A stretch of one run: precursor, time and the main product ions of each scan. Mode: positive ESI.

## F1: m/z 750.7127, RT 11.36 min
254.8177/305; 256.8168/289; 314.7784/212; 370.7372/210; 372.7337/501; 374.7327/401; 376.7274/249; 376.7951/174; 425.7384/176; 427.7336/287; 428.6974/651; 430.6955/1000; 432.6911/818; 434.6930/224; 483.6991/254; 485.7025/299; 486.6611/383; 488.6608/311

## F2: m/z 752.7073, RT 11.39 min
254.8192/320; 256.8139/165; 316.7742/203; 372.7372/148; 374.7324/184; 376.7231/341; 378.7251/160; 425.7312/182; 428.6977/313; 429.7356/184; 430.6943/1000; 432.6906/950; 434.6880/623; 483.7065/385; 485.6890/151; 486.6576/275; 487.6895/160; 488.6512/461

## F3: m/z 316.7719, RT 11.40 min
82.9303/612; 109.0639/244; 147.0397/264; 152.1066/264; 171.0489/358; 174.0651/274; 177.1580/284; 190.0906/299; 190.8906/259; 191.0885/333; 217.0812/259; 237.1185/259; 254.2128/264; 256.1149/348; 257.1149/323; 272.0723/343; 272.1445/363; 315.1745/1000

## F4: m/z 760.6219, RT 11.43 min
196.8571/252; 254.8142/907; 256.8139/667; 258.8129/323; 370.7369/200; 372.7331/413; 374.7303/303; 386.7161/320; 428.6924/311; 430.6978/614; 432.6891/692; 434.6855/807; 488.6553/553; 544.6122/418; 546.6094/893; 548.6058/1000; 550.6186/362; 552.6082/240

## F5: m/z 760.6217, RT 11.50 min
254.8199/266; 256.8139/340; 314.7756/275; 370.7381/324; 372.7329/254; 374.7278/422; 428.7008/231; 430.6934/464; 432.6899/613; 486.6517/256; 488.6527/708; 490.6513/1000; 490.6998/256; 492.6510/802; 546.6119/688; 548.6091/429; 550.6086/266; 604.5712/268

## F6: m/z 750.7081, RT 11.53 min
103.0651/161; 196.8611/163; 256.8191/190; 371.7792/180; 372.7325/441; 374.7335/356; 376.7295/284; 425.7357/408; 428.7006/665; 429.7362/261; 430.6938/1000; 432.6877/504; 480.7466/178; 482.7305/165; 483.6945/190; 485.6993/425; 486.6581/387; 536.6873/188

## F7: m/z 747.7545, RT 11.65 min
256.8123/262; 258.8199/191; 312.7754/276; 316.7699/193; 369.7732/279; 370.7393/641; 372.7354/665; 374.7343/963; 376.7342/242; 425.7385/367; 427.7322/443; 428.6971/440; 429.7382/398; 430.6991/1000; 432.6914/223; 478.7362/333; 483.7005/210; 486.6605/186

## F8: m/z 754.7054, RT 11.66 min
196.8614/143; 254.8189/450; 256.8140/265; 258.8113/367; 370.7380/223; 372.7357/356; 374.7300/388; 376.7289/272; 428.6985/189; 429.7385/154; 430.6957/584; 432.6951/338; 434.6911/546; 436.6837/230; 486.6593/516; 488.6534/1000; 490.6512/691; 541.6505/169

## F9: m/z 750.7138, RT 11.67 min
254.8207/204; 256.8192/243; 283.2594/149; 372.7365/409; 374.7371/198; 376.7285/266; 427.7381/249; 428.6949/248; 429.7305/237; 430.6959/1000; 431.7217/172; 432.6924/520; 434.6967/140; 483.7002/236; 485.6936/291; 486.6570/303; 487.6866/187; 488.6546/179

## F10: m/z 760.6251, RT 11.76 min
254.8216/172; 256.8146/144; 314.7720/147; 370.7405/150; 374.7336/171; 428.6966/178; 430.6978/562; 432.6956/321; 434.6910/182; 486.6560/199; 487.6902/129; 488.6578/217; 490.6537/1000; 544.6125/140; 546.6116/333; 548.6124/553; 550.6108/153; 604.5778/144

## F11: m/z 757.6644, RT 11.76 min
254.8159/304; 256.8151/220; 370.7372/166; 372.7383/444; 428.7042/224; 430.6987/398; 432.6941/367; 434.6858/394; 485.6865/153; 486.6630/342; 486.7257/151; 488.6575/815; 489.7127/166; 490.6511/1000; 543.6651/153; 544.6089/226; 546.6105/660; 548.6116/363

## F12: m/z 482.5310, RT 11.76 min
97.0953/194; 125.0611/168; 134.0088/117; 169.0250/120; 184.0972/120; 196.8620/173; 227.2359/138; 252.1262/134; 254.2814/217; 255.2767/127; 256.2942/129; 256.8132/117; 258.2828/184; 283.3230/122; 337.1053/164; 464.5101/175; 465.5143/127; 482.5243/1000

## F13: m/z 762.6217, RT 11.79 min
254.8206/572; 256.8181/389; 258.8109/529; 370.7382/284; 372.7277/209; 428.6912/262; 430.6942/446; 432.6919/347; 436.6807/215; 488.6574/420; 490.6508/386; 492.6526/430; 546.6129/450; 548.6105/1000; 550.6148/396; 552.5980/217; 604.5642/308; 606.5729/280

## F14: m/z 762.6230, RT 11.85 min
254.8151/189; 372.7304/169; 376.7266/169; 432.6896/196; 434.6815/349; 490.6545/602; 492.6503/535; 496.7153/189; 544.6174/171; 545.6494/296; 546.6161/854; 548.6121/968; 549.6354/210; 550.6096/1000; 552.6017/549; 599.5959/164; 604.5701/358; 606.5660/257

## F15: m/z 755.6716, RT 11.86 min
196.8548/203; 254.8190/186; 256.8141/349; 370.7414/272; 372.7385/203; 374.7290/270; 376.7250/191; 428.7010/165; 430.6966/518; 432.6918/897; 434.6932/478; 436.6970/173; 483.6942/184; 486.6588/621; 488.6520/1000; 490.6524/799; 546.6163/218; 679.5309/165

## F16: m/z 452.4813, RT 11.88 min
80.9309/59; 100.0978/56; 109.0579/73; 140.8909/61; 165.9169/71; 201.1919/58; 206.8882/59; 214.2092/62; 219.0104/59; 228.2289/142; 235.0512/67; 256.2550/57; 279.1188/65; 337.0865/63; 339.1555/58; 360.3177/55; 449.2483/63; 452.4787/1000

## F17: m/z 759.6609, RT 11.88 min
196.8645/222; 198.8614/178; 256.8159/184; 258.8181/171; 374.7360/171; 376.7314/280; 428.7000/247; 432.6922/335; 434.6846/258; 436.6853/262; 447.2953/180; 486.6622/420; 488.6571/327; 490.6511/1000; 544.6201/349; 546.6118/640; 548.6123/878; 550.6069/184

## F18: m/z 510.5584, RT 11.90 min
100.0997/68; 157.0552/60; 173.9422/64; 198.8582/60; 209.0756/70; 240.2609/77; 254.2792/82; 255.2811/102; 258.2786/65; 259.2683/59; 282.3139/190; 335.9668/62; 452.4940/61; 492.5483/216; 493.5179/60; 493.5624/68; 508.5841/160; 510.5592/1000

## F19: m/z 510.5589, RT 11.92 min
147.0089/76; 196.8619/65; 237.0520/69; 251.7190/61; 252.0660/71; 254.2768/243; 255.2741/97; 258.2713/137; 282.3159/157; 283.3120/78; 286.3040/84; 300.9934/69; 318.1302/62; 352.3926/61; 410.2130/76; 492.5435/374; 493.5494/108; 510.5615/1000

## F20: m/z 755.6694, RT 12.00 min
186.1096/130; 229.9231/147; 254.8203/242; 256.8149/140; 314.7750/126; 370.7368/154; 374.7346/180; 428.6949/271; 430.6969/319; 432.6907/375; 434.6867/401; 436.6886/200; 485.6930/172; 486.6583/282; 488.6535/874; 490.6537/1000; 540.6965/133; 546.6148/310

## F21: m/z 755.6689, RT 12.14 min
168.0260/128; 256.8135/421; 258.8134/161; 372.7375/321; 374.7246/225; 376.7323/161; 377.2554/128; 428.7014/173; 429.7419/208; 432.6921/1000; 434.6891/418; 488.6545/621; 488.7210/152; 489.6887/135; 490.6517/783; 492.6511/449; 544.6160/194; 546.6095/192

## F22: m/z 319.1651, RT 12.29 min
80.9348/140; 82.0494/121; 128.0516/109; 137.0642/148; 175.1117/113; 179.0721/169; 200.1395/109; 212.1144/111; 213.1092/405; 222.0816/125; 237.1091/117; 238.0990/152; 251.1365/107; 263.1571/214; 266.1194/107; 278.1400/132; 279.1251/121; 319.1630/1000

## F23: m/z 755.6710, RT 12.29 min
196.8614/192; 254.8229/171; 256.8171/256; 291.1060/183; 314.7857/222; 372.7410/275; 374.7325/211; 376.7355/211; 428.6987/277; 430.6954/446; 432.6899/870; 432.7898/220; 434.6901/480; 486.6572/331; 487.7015/175; 488.6576/1000; 492.6501/313; 546.6269/299

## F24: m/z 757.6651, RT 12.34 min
198.8578/166; 254.8177/247; 256.8192/235; 258.8185/171; 314.7845/207; 357.8778/191; 374.7351/318; 430.6963/373; 432.6880/403; 434.6887/306; 485.6951/244; 486.6541/244; 488.6544/1000; 488.7170/217; 541.6575/240; 544.6160/235; 546.6133/659; 548.6028/293

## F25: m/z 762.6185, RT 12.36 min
256.8119/184; 298.1604/123; 316.7845/128; 370.7375/164; 430.6953/307; 488.6501/242; 544.6174/139; 545.6470/172; 546.6152/402; 547.6396/196; 548.6116/1000; 550.6062/463; 550.6714/132; 552.6055/182; 602.6541/147; 604.5700/414; 605.6093/135; 606.5656/431

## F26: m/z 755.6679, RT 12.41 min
196.8533/136; 198.8506/136; 256.8169/168; 258.8145/146; 372.7328/190; 374.7249/198; 376.7294/147; 430.6928/234; 432.6920/834; 432.7468/158; 434.6829/144; 436.6824/196; 485.7044/157; 488.6525/489; 489.6849/151; 490.6536/1000; 544.6202/179; 546.6132/265

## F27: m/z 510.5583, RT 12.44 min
87.9655/104; 90.9631/97; 124.0977/98; 132.0662/100; 206.8872/106; 254.2755/175; 256.2565/123; 257.2555/221; 258.2640/95; 284.3340/110; 349.3422/106; 365.1218/98; 382.3920/97; 488.2633/126; 492.5544/196; 494.5295/95; 508.5422/1000; 510.5522/776

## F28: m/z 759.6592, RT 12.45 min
254.8184/850; 256.8128/749; 258.8138/361; 316.7801/379; 348.9336/295; 372.7299/454; 374.7347/379; 428.6949/476; 430.7031/669; 432.6872/1000; 434.6881/863; 488.6551/701; 544.6145/564; 545.6492/304; 546.6080/868; 546.6811/326; 548.6110/705; 550.6010/335

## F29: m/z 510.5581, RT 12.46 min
88.0627/98; 97.0893/51; 138.8970/57; 151.0302/60; 208.8834/64; 210.8850/55; 243.8304/52; 244.8341/49; 254.2818/76; 256.2597/177; 257.2637/73; 282.3119/84; 284.2901/126; 286.2986/127; 334.1043/50; 492.5596/82; 508.5452/1000; 510.5578/469

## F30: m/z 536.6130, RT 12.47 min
98.9079/105; 158.8444/108; 183.1300/110; 233.0259/107; 254.2770/100; 254.8161/100; 281.2906/130; 282.2744/1000; 283.2803/271; 299.2975/188; 300.3053/102; 311.3062/105; 391.0202/100; 393.3390/103; 492.5482/187; 534.4089/134; 534.4963/103; 536.6106/851

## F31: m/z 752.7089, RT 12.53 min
254.8157/121; 256.8162/253; 314.7697/232; 370.7325/217; 372.7379/325; 374.7312/279; 376.7299/129; 425.7395/144; 427.7411/161; 428.7006/181; 429.7346/127; 430.6942/1000; 432.6900/898; 434.6884/445; 436.6848/143; 483.6977/138; 486.6566/367; 488.6516/464

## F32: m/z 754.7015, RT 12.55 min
51.9911/148; 151.0592/184; 183.0570/146; 254.8179/301; 256.8171/159; 301.7106/148; 314.7828/282; 370.7404/206; 374.7303/244; 428.6969/325; 430.6939/572; 432.6887/751; 434.6855/585; 434.7399/166; 436.6890/184; 483.6996/305; 488.6510/1000; 543.6562/159

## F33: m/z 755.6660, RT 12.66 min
138.8963/224; 168.0277/214; 220.8077/173; 254.8190/298; 256.8183/296; 374.7311/202; 428.6920/450; 429.7330/173; 430.6897/577; 432.6900/421; 434.6814/232; 485.6912/200; 486.6601/181; 488.6542/1000; 546.6057/246; 711.3792/433; 712.3701/524; 713.3771/185

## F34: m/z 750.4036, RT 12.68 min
256.8179/96; 370.7366/73; 372.7335/189; 374.7236/98; 376.7235/115; 425.7309/90; 427.7336/72; 429.7320/74; 430.6938/454; 432.6840/150; 481.6826/78; 483.6974/165; 483.7825/70; 709.3759/1000; 709.4746/90; 710.3803/541; 711.3785/357; 712.3795/295

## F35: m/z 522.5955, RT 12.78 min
96.9776/68; 99.1057/76; 103.9979/59; 110.0714/70; 124.0779/58; 147.0058/71; 162.9901/59; 237.1068/84; 239.1899/68; 252.1005/59; 268.2906/67; 270.3102/109; 314.0055/58; 349.0230/61; 391.9362/69; 437.4905/56; 452.9594/67; 522.5961/1000

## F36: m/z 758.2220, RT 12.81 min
196.9004/283; 254.8164/221; 256.8156/447; 281.0462/207; 299.0551/596; 300.0611/283; 370.7437/238; 372.7372/466; 374.7350/238; 415.0345/361; 428.6952/249; 430.6896/558; 432.6923/907; 434.6866/292; 486.6536/309; 490.6512/1000; 544.6165/368; 546.6138/570

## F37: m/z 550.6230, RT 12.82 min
119.0889/137; 138.8948/169; 147.0041/146; 196.8593/245; 255.2038/128; 256.8155/211; 257.9103/117; 281.0890/144; 290.9088/144; 321.2905/137; 332.0982/135; 353.8124/130; 379.1463/139; 434.1341/121; 493.0291/124; 509.5486/348; 548.5316/124; 550.6270/1000

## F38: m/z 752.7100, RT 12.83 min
254.8228/289; 256.8166/234; 314.7771/246; 372.7316/382; 372.7697/177; 374.7313/193; 428.7019/336; 430.6951/1000; 430.7856/208; 431.7268/301; 432.6892/627; 434.6935/250; 480.7445/248; 483.6973/193; 486.6601/370; 487.6953/250; 488.6572/525; 490.6514/286

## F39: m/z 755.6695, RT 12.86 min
258.8118/187; 370.7456/207; 372.7362/353; 374.7315/277; 428.7002/270; 429.0879/183; 430.6981/305; 432.6924/475; 434.6874/464; 485.7005/205; 486.6601/399; 488.6600/1000; 490.6527/629; 492.6506/431; 540.6968/190; 541.6610/181; 544.6179/187; 546.6084/355

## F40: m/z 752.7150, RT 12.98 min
229.1344/174; 233.1785/174; 254.8196/578; 256.8188/331; 258.8142/230; 311.9003/155; 372.7366/161; 374.7343/415; 430.6976/715; 431.7306/179; 432.6931/1000; 434.6910/667; 483.6997/188; 486.6547/190; 487.6920/185; 488.6560/814; 490.6549/358; 544.6146/208

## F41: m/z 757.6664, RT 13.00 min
254.8175/281; 256.8170/393; 258.8120/290; 312.7796/299; 314.7796/347; 372.7378/350; 374.7269/308; 376.7276/411; 428.6995/526; 430.6970/924; 432.6953/1000; 434.6866/444; 485.6991/314; 488.6548/764; 490.7047/245; 492.6527/916; 546.6220/501; 548.6091/281

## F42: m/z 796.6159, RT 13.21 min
55.9270/132; 158.9623/118; 184.0663/1000; 185.0680/202; 216.9220/224; 226.9507/144; 264.8904/104; 268.8328/99; 271.1717/118; 293.1159/101; 312.7629/103; 373.1653/149; 398.7937/106; 416.8133/99; 430.9204/106; 537.5051/101; 708.7205/99; 796.6163/163

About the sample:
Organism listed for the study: Porites
Mass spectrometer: maXis
Sample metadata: method: maXis QTOF
Project: Coral Interface Metabolomics
